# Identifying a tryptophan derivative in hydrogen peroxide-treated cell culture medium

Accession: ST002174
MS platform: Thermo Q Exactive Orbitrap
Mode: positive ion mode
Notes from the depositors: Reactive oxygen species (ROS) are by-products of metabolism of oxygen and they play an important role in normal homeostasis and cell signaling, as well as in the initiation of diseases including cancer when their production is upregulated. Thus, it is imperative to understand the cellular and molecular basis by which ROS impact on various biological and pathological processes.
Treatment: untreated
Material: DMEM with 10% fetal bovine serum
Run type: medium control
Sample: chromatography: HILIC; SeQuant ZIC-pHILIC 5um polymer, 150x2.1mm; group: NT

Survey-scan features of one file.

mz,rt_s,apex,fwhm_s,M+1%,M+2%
137.0820,319,3.4e5,6,-,-
110.0716,319,3.2e5,10,-,-
97.0765,319,2.9e5,10,-,-
151.0976,319,2.3e5,10,-,-
136.0868,319,1.9e5,6,-,-
125.0710,319,1.3e5,67,-,-
179.0922,319,1.1e5,10,-,-
128.0819,319,1.1e5,10,-,-
154.0972,319,1.1e5,6,-,-
170.0921,319,9.2e4,22,-,-
152.0816,319,8.4e4,10,-,-
164.0928,319,7.8e4,8,-,-
149.0821,319,7.8e4,9,-,-
193.1078,319,7.1e4,7,-,-
163.0977,319,7.0e4,6,-,-
175.0975,319,6.8e4,8,-,-
139.0978,319,6.3e4,11,-,-
181.1079,319,6.2e4,10,-,-
148.0866,319,5.1e4,6,-,-
146.0599,319,5.0e4,18,-,-
109.0764,319,5.0e4,14,-,-
165.0768,319,4.9e4,10,-,-
202.1076,319,3.9e4,8,-,-
146.0268,321,2.4e5,29,-,-
229.0577,321,6.8e4,17,-,-
73.0767,323,2.7e5,6,-,-
101.0714,323,2.6e5,6,-,-
84.0562,323,2.5e5,10,-,-
117.0662,323,6.8e4,10,-,-
114.0665,323,6.5e4,10,-,-
145.0970,323,4.8e4,18,-,-
102.0666,323,4.0e4,11,-,-
141.0770,323,3.8e4,10,-,-
142.0974,323,3.5e4,14,-,-
229.1540,326,1.7e5,34,-,-
239.1382,326,1.6e5,242,-,-
183.1012,326,8.7e4,34,-,-
154.0608,326,8.2e4,28,-,-
176.0914,326,6.8e4,37,-,-
139.0865,326,5.7e4,24,-,-
